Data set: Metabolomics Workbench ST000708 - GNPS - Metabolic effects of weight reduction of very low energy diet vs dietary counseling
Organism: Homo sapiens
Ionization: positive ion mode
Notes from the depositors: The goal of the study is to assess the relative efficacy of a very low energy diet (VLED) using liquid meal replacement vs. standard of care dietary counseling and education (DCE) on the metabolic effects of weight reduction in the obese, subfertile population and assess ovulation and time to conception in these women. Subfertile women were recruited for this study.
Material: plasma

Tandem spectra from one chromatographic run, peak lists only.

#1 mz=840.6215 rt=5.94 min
840.6212:18, 782.5661:100, 655.5558:5, 651.5571:3, 651.5278:6, 627.5386:2, 184.0726:11

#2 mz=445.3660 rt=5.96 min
445.3711:100, 428.3927:23, 428.3668:23, 428.2960:8, 427.3657:23, 307.3003:11, 298.2461:20, 186.1205:15, 185.1147:24, 139.0747:15

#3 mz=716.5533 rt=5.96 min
716.5588:100, 699.5074:3, 617.2145:2, 617.1780:3, 616.1806:1, 601.5500:2, 601.5142:25, 575.4920:16, 574.4739:4, 184.0728:21

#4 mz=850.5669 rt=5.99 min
850.5552:100, 763.4583:47, 733.5586:3, 732.5483:5, 665.5408:5, 651.5355:84, 546.2486:2, 459.2137:6, 343.1963:5

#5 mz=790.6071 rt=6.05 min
732.5541:79, 649.5161:52, 605.5402:100, 604.5351:23, 603.5360:13, 404.3902:3, 369.3488:8, 184.0727:16

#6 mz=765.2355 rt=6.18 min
624.5040:100, 623.5080:12, 623.4760:2, 580.5411:41, 579.5308:9, 575.4860:3, 184.0766:5

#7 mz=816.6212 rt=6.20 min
816.6110:26, 758.5682:100, 631.5563:9, 184.0724:15

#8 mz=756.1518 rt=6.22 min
601.5184:7, 496.3368:2, 184.0726:100

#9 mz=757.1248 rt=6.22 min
755.5247:6, 754.5182:10, 575.5062:4, 516.5032:3, 496.3446:3, 184.0986:4, 184.0735:100, 125.0071:3

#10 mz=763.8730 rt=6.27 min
623.5026:11, 579.5340:100, 186.0781:2, 185.0769:2, 184.0733:5

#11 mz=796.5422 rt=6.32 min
786.5959:32, 785.5914:71, 784.5820:36, 747.4763:9, 737.4578:9, 736.4571:9, 579.5399:14, 361.2738:100, 338.3042:23, 184.0722:73

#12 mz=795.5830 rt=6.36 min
795.5862:100, 790.5712:6, 785.6061:4, 785.5808:5, 784.5836:100, 747.4930:9, 736.4981:6, 623.4984:12, 612.5028:4, 184.0735:18

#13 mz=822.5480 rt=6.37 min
822.5547:100, 806.5851:1, 764.5470:1, 763.4622:13, 762.4674:13, 637.5529:2, 387.2891:6, 338.3030:3, 184.0751:5, 162.9557:1

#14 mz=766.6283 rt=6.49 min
764.1263:8, 707.4868:4, 625.5188:94, 526.3292:8, 480.3424:3, 339.2896:9, 184.0727:100, 124.9993:4

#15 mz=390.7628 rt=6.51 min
390.7637:47, 319.1939:100, 279.1680:3, 279.1550:3, 167.0451:4, 167.0336:9, 162.9483:4, 149.0232:77, 86.0961:3

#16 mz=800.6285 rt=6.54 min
800.6210:22, 742.5730:100, 184.0720:13

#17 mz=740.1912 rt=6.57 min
625.5132:23, 599.5569:11, 599.4973:100, 184.0702:20

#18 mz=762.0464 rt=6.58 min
760.1563:2, 759.1633:2, 186.0771:4, 185.0753:20, 184.0726:100, 124.9993:4

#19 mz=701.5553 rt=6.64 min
683.5176:6, 560.5092:45, 559.5005:4, 461.2854:6, 460.2800:5, 365.2639:42, 364.2609:44, 338.2765:100, 337.2724:91, 279.2668:4

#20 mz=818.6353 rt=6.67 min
760.5839:100, 184.0728:19

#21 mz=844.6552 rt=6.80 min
844.6476:23, 786.5999:100, 184.0728:12

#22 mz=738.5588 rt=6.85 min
720.5352:5, 597.5240:34, 484.2860:8, 452.3174:3, 378.2773:64, 361.2740:100, 293.2835:5, 280.2990:5, 269.2263:4, 203.1801:5

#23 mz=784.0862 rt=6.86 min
782.5660:12, 781.5605:26, 781.5358:6, 774.6086:9, 749.5135:3, 726.5532:12, 603.5143:5, 462.3102:5, 184.0740:100, 124.9982:5

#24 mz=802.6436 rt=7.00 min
800.0925:4, 784.5735:2, 744.5829:100, 661.5532:16, 603.5340:27, 536.3067:3, 413.3046:46, 390.2776:20, 185.0765:3, 184.0729:16

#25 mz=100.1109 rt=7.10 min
100.1133:100, 83.0873:76, 58.0681:7, 55.0572:88, 53.0416:2

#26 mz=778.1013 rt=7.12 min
762.6005:12, 637.5538:58, 415.3156:14, 393.2970:25, 392.2908:28, 390.2742:48, 389.3042:100, 387.2790:23, 386.2761:47, 385.2738:33

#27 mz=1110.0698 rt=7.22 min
1110.0610:73, 742.5697:20, 742.5528:6, 742.4932:18, 579.5230:26, 558.5714:37, 558.5400:100, 558.5132:17

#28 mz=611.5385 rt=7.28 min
611.5381:100, 576.4934:4, 356.0863:1, 356.0663:4, 307.2987:12, 289.2897:1, 221.0689:3, 203.1806:3, 60.0627:2, 59.0625:2

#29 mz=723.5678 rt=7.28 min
723.5622:85, 663.4491:3, 582.5411:100, 581.5415:23, 580.5757:3, 580.5381:27, 579.5340:2

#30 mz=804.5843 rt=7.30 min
804.5877:100, 766.5004:4, 663.5662:10, 580.5339:5, 415.3195:18, 414.2680:14, 413.2646:15, 390.2774:8, 389.3018:3, 387.2949:3
